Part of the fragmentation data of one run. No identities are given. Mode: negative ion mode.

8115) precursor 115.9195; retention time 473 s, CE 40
Peak       m/z        Intensität
1          99.925     31
2          100.925    1
3          115.920    100

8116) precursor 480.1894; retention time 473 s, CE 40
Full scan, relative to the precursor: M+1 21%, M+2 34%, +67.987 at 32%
Peak       m/z        Intensität
1          78.958     24
2          140.011    5
3          152.995    18
4          188.797    2
5          196.037    12
6          214.049    2
7          225.185    100
8          283.225    2
9          379.189    5
10         422.231    50
11         480.185    27

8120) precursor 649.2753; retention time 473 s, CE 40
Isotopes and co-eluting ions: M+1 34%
Peak       m/z        Intensität
1          78.958     100
2          131.927    9
3          152.994    59
4          171.005    45
5          202.050    10
6          407.343    10
7          649.282    30

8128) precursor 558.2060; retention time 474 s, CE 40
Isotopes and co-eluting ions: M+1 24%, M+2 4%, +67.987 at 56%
Peak       m/z        Intensität
1          78.958     14
2          112.984    4
3          122.000    1
4          140.011    4
5          152.995    2
6          196.037    11
7          214.048    2
8          218.104    6
9          225.186    100
10         225.252    1
11         226.187    3
12         422.231    65
13         423.234    2
14         490.218    20

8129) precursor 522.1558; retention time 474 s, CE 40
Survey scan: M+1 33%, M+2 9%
Peak       m/z        Intensität
1          78.958     100
2          99.924     12
3          112.984    9
4          115.920    13
5          141.959    16
6          152.995    57
7          178.883    15
8          179.892    18
9          196.894    28
10         225.186    26
11         235.917    9
12         486.136    18
13         504.145    9
14         522.156    71

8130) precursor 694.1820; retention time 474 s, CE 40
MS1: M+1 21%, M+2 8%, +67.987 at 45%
Peak       m/z        Intensität
1          78.958     14
2          112.984    32
3          140.011    3
4          152.995    4
5          180.973    4
6          196.038    14
7          225.186    100
8          225.212    2
9          226.189    3
10         264.025    5
11         293.174    2
12         378.938    2
13         422.230    40
14         490.217    40

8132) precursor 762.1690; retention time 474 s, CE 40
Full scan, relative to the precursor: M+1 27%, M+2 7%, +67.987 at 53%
Peak       m/z        Intensität
1          78.958     13
2          94.993     5
3          112.984    56
4          180.972    7
5          196.037    11
6          217.928    10
7          217.953    59
8          225.185    100
9          248.960    9
10         299.820    5
11         377.700    5
12         378.937    6
13         422.231    40
14         490.219    33

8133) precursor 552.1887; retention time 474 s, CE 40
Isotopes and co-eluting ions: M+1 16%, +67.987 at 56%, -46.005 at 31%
Peak       m/z        Intensität
1          62.963     6
2          78.958     100
3          140.011    12
4          152.995    19
5          164.926    37
6          196.037    47
7          225.186    12
8          264.811    7
9          298.001    46
10         345.115    27
11         379.186    7
12         506.182    78

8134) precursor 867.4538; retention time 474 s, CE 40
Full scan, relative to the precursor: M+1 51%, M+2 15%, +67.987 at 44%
Peak       m/z        Intensität
1          67.048     1
2          78.958     20
3          140.010    5
4          152.995    3
5          196.037    10
6          214.048    2
7          220.904    1
8          225.160    3
9          225.185    100
10         226.189    2
11         227.760    1
12         422.231    72
13         423.233    2
14         867.451    5

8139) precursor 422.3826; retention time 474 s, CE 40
Peak       m/z        Intensität
1          78.958     15
2          122.000    1
3          140.011    4
4          152.994    1
5          196.037    9
6          214.049    2
7          217.973    2
8          225.186    100
9          225.239    2
10         226.188    4

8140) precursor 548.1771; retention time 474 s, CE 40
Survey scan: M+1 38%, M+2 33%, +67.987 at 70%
Peak       m/z        Intensität
1          78.958     16
2          102.955    16
3          128.061    7
4          152.994    11
5          163.090    8
6          178.101    8
7          185.178    7
8          196.038    13
9          225.185    100
10         291.045    9
11         308.101    8
12         422.229    24
13         480.191    53

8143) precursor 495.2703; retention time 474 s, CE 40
Peak       m/z        Intensität
1          78.958     28
2          112.984    38
3          152.994    19
4          204.083    16
5          267.233    100
6          273.169    14
7          290.946    32
8          332.382    16
9          474.989    14
10         495.275    54

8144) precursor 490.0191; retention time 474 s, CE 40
Peak       m/z        Intensität
1          78.958     14
2          140.011    4
3          196.037    9
4          214.048    2
5          225.186    100
6          225.252    1
7          226.191    1
8          422.231    72

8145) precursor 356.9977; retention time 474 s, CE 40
Peak       m/z        Intensität
1          54.078     54
2          156.800    54
3          240.989    88
4          264.993    55
5          266.987    100
6          268.984    70
7          316.983    79
8          336.991    81
9          357.000    93

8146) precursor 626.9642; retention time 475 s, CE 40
Peak       m/z        Intensität
1          78.958     18
2          112.984    19
3          140.011    7
4          196.037    17
5          214.050    4
6          224.839    6
7          225.185    100
8          226.188    38
9          342.966    4
10         422.232    52
11         423.234    26
12         490.217    17
13         491.223    11
14         626.971    7

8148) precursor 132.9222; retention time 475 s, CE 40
Peak       m/z        Intensität
1          99.925     2
2          100.932    3
3          115.894    1
4          115.920    100
5          116.920    9
6          117.917    7
7          132.922    10

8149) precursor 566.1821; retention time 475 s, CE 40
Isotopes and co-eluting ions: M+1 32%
Peak       m/z        Intensität
1          73.883     13
2          78.958     76
3          152.995    62
4          220.042    100
5          268.944    19
6          363.667    15
7          418.962    17
8          566.182    39

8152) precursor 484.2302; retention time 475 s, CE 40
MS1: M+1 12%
Peak       m/z        Intensität
1          58.902     3
2          78.958     100
3          96.969     6
4          191.974    3
5          294.300    3
6          484.229    36

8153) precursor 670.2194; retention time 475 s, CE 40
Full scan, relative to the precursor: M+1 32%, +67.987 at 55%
Peak       m/z        Intensität
1          59.013     55
2          69.067     13
3          78.958     35
4          104.009    12
5          112.984    25
6          196.038    26
7          219.985    14
8          264.027    23
9          269.213    32
10         336.761    16
11         356.795    14
12         466.258    100
13         534.252    25
14         605.361    14

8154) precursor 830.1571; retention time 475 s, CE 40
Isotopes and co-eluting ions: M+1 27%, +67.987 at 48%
Peak       m/z        Intensität
1          78.958     10
2          112.984    75
3          118.077    10
4          180.972    19
5          196.037    21
6          225.185    100
7          248.960    13
8          422.233    29
9          490.221    46
10         709.689    11

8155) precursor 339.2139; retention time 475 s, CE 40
Peak       m/z        Intensität
1          92.994     9
2          96.959     51
3          170.978    25
4          171.101    12
5          217.892    100
6          217.919    27
7          271.228    100
8          278.987    20
9          283.870    10
10         290.987    16
11         298.994    13
12         318.981    13
13         339.215    45

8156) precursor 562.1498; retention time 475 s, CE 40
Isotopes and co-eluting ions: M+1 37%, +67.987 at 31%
Peak       m/z        Intensität
1          78.958     6
2          104.956    3
3          112.985    6
4          116.927    100
5          152.995    6
6          218.802    31
7          274.948    4
8          290.949    4

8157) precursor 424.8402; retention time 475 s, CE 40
Peak       m/z        Intensität
1          78.958     30
2          80.962     6
3          140.011    7
4          142.015    3
5          152.994    3
6          196.037    10
7          197.040    6
8          198.042    7
9          214.047    2
10         218.772    2
11         225.185    79
12         226.189    73
13         227.191    100
14         228.195    5

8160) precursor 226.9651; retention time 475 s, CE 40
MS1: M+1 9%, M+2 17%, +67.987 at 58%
Peak       m/z        Intensität
1          73.026     4
2          86.076     5
3          86.993     13
4          92.995     6
5          102.988    20
6          114.987    13
7          130.982    100
8          131.984    8
9          142.991    15
10         158.978    97
11         162.998    11
12         178.991    8
13         206.986    7

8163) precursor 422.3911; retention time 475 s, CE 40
Peak       m/z        Intensität
1          78.958     14
2          140.011    5
3          152.995    1
4          196.037    9
5          214.048    2
6          219.051    2
7          225.186    100
8          225.240    1
9          226.188    4

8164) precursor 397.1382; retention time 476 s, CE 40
Peak       m/z        Intensität
1          70.031     2
2          78.958     4
3          90.932     12
4          115.919    2
5          146.922    8
6          167.087    33
7          192.928    6
8          202.065    2
9          217.805    25
10         217.830    3
11         356.979    2
12         376.986    3
13         381.107    9
14         397.138    100

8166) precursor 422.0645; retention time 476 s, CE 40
Peak       m/z        Intensität
1          78.958     13
2          140.011    5
3          152.995    1
4          196.037    9
5          214.048    2
6          225.132    1
7          225.186    100
8          226.189    3

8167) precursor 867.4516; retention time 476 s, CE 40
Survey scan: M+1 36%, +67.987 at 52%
Peak       m/z        Intensität
1          78.958     17
2          196.038    12
3          225.160    6
4          225.185    100
5          309.999    4
6          316.908    3
7          378.766    4
8          402.028    3
9          422.231    69
10         423.237    5
11         754.170    4
12         867.449    4

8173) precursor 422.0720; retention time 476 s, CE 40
Peak       m/z        Intensität
1          78.958     13
2          140.011    4
3          152.995    1
4          196.037    9
5          214.048    2
6          225.119    1
7          225.186    100
8          226.188    2

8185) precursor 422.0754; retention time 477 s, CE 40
Peak       m/z        Intensität
1          78.958     13
2          140.011    4
3          152.995    1
4          196.037    9
5          214.048    2
6          225.132    1
7          225.186    100
8          226.188    2

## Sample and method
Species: Edwardsiella tarda
Instrument: Agilent 6470A
Run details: material: Bacterial cells; time: 5 h; medium: M9 minimal medium; strain: ATCC 15947; treatment: exogenous L-arginine; sample source: Wild-type
Dataset: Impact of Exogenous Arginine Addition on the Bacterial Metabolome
